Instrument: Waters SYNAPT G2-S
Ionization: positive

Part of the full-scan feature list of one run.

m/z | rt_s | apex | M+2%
691.492 | 781 | 5.6e2 | -
599.503 | 781 | 5.1e2 | -
280.097 | 781 | 5.1e2 | -
547.509 | 781 | 5.0e2 | -
547.470 | 781 | 4.4e2 | -
619.528 | 781 | 3.9e2 | -
698.592 | 781 | 3.7e2 | -
218.156 | 781 | 2.8e2 | -
645.549 | 781 | 2.5e2 | -
103.076 | 785 | 7.4e2 | -
220.111 | 785 | 3.4e2 | -
313.161 | 785 | 3.3e2 | -
685.578 | 785 | 3.3e2 | -
287.145 | 785 | 3.2e2 | -
354.286 | 789 | 9.6e2 | -
551.501 | 789 | 5.1e2 | -
825.613 | 789 | 3.5e2 | -
689.530 | 794 | 1.7e3 | -
787.603 | 794 | 7.7e2 | -
829.689 | 794 | 7.0e2 | -
297.240 | 794 | 6.9e2 | -
289.153 | 794 | 6.1e2 | -
293.173 | 794 | 6.1e2 | -
815.672 | 794 | 4.0e2 | -
639.380 | 797 | 1.7e3 | -
759.644 | 797 | 1.5e3 | -
687.623 | 797 | 1.4e3 | -
441.295 | 797 | 1.3e3 | -
110.072 | 797 | 1.2e3 | -
576.506 | 797 | 9.0e2 | -
133.064 | 806 | 9.0e2 | -
108.962 | 809 | 1.1e3 | -
137.965 | 809 | 7.4e2 | -
114.966 | 814 | 8.9e2 | -
104.009 | 814 | 3.3e2 | -
239.957 | 817 | 5.5e2 | -
130.008 | 817 | 4.3e2 | -
260.890 | 817 | 1.8e2 | -
111.969 | 822 | 1.1e3 | -
192.920 | 822 | 3.9e2 | -
280.983 | 822 | 3.8e2 | -
213.890 | 822 | 2.7e2 | -
143.040 | 822 | 2.3e2 | -
179.938 | 825 | 2.6e2 | -
313.883 | 825 | 2.5e2 | -
154.990 | 825 | 2.4e2 | -
396.793 | 829 | 4.1e2 | -
162.938 | 829 | 3.4e2 | -
217.860 | 829 | 3.4e2 | -
263.871 | 829 | 3.1e2 | -
212.917 | 829 | 2.3e2 | -
186.901 | 829 | 2.1e2 | -
193.917 | 833 | 1.1e3 | -
262.858 | 833 | 9.4e2 | -
275.888 | 833 | 9.4e2 | -
234.863 | 833 | 7.8e2 | -
219.898 | 833 | 7.6e2 | -
192.921 | 833 | 7.1e2 | -
411.757 | 833 | 6.4e2 | -
295.836 | 833 | 5.0e2 | -
210.941 | 833 | 4.6e2 | -
133.912 | 833 | 4.1e2 | -
329.841 | 833 | 4.0e2 | -
149.928 | 833 | 3.8e2 | -
128.971 | 833 | 3.7e2 | -
379.824 | 833 | 3.6e2 | -
156.966 | 833 | 3.5e2 | -
176.935 | 833 | 3.4e2 | -
196.412 | 833 | 3.3e2 | -
373.815 | 833 | 3.2e2 | -
241.882 | 833 | 3.0e2 | -
347.814 | 833 | 2.8e2 | -
324.832 | 833 | 2.2e2 | -
114.972 | 837 | 1.7e3 | -
188.938 | 837 | 9.2e2 | -
101.940 | 837 | 7.4e2 | -
197.909 | 837 | 7.1e2 | -
201.956 | 837 | 6.9e2 | -
192.929 | 837 | 6.2e2 | -
367.826 | 837 | 6.0e2 | -
392.814 | 837 | 5.0e2 | -
303.883 | 837 | 4.6e2 | -
205.415 | 837 | 4.5e2 | -
168.917 | 837 | 4.4e2 | -
149.957 | 837 | 4.2e2 | -
189.946 | 837 | 3.6e2 | -
187.405 | 837 | 3.1e2 | -
311.937 | 837 | 2.7e2 | -
301.849 | 837 | 2.6e2 | -
363.860 | 837 | 2.4e2 | -
115.940 | 837 | 2.4e2 | -
399.801 | 837 | 2.1e2 | -
233.877 | 837 | 1.5e2 | -
270.909 | 842 | 1.3e3 | -
219.897 | 842 | 7.1e2 | -
191.931 | 842 | 5.7e2 | -
159.957 | 842 | 5.3e2 | -
127.979 | 842 | 4.6e2 | -
206.949 | 842 | 4.2e2 | -
226.894 | 842 | 3.6e2 | -
285.880 | 842 | 3.6e2 | -
228.890 | 842 | 3.5e2 | -
226.393 | 842 | 3.0e2 | -
313.879 | 842 | 2.9e2 | -
231.959 | 842 | 2.8e2 | -
408.854 | 842 | 2.8e2 | -
204.949 | 842 | 2.7e2 | -
213.886 | 842 | 2.0e2 | -
210.932 | 845 | 5.4e2 | -
339.830 | 845 | 4.8e2 | -
295.869 | 845 | 2.8e2 | -
153.919 | 845 | 2.5e2 | -
116.951 | 845 | 2.0e2 | -
251.900 | 850 | 7.2e2 | -
173.931 | 850 | 5.5e2 | -
192.938 | 850 | 3.1e2 | -
355.804 | 850 | 2.7e2 | -
264.901 | 850 | 1.9e2 | -
223.961 | 850 | 1.8e2 | -
136.922 | 850 | 1.5e2 | -
445.804 | 853 | 5.2e2 | -
220.925 | 853 | 2.7e2 | -
177.957 | 853 | 2.6e2 | -
343.809 | 853 | 2.0e2 | -
297.352 | 853 | 1.9e2 | -
357.841 | 857 | 1.2e3 | -
367.830 | 857 | 8.0e2 | -
339.836 | 857 | 3.7e2 | -
315.845 | 857 | 2.1e2 | -
155.956 | 857 | 1.4e2 | -
164.923 | 861 | 2.3e2 | -
376.851 | 861 | 2.1e2 | -
133.065 | 861 | 1.3e2 | -
100.932 | 865 | 2.4e2 | -
256.877 | 865 | 1.8e2 | -
308.869 | 873 | 4.0e2 | -
122.969 | 873 | 2.0e2 | -
251.902 | 877 | 7.1e2 | -
156.975 | 877 | 3.3e2 | -
195.088 | 884 | 2.2e2 | -
217.940 | 884 | 1.5e2 | -
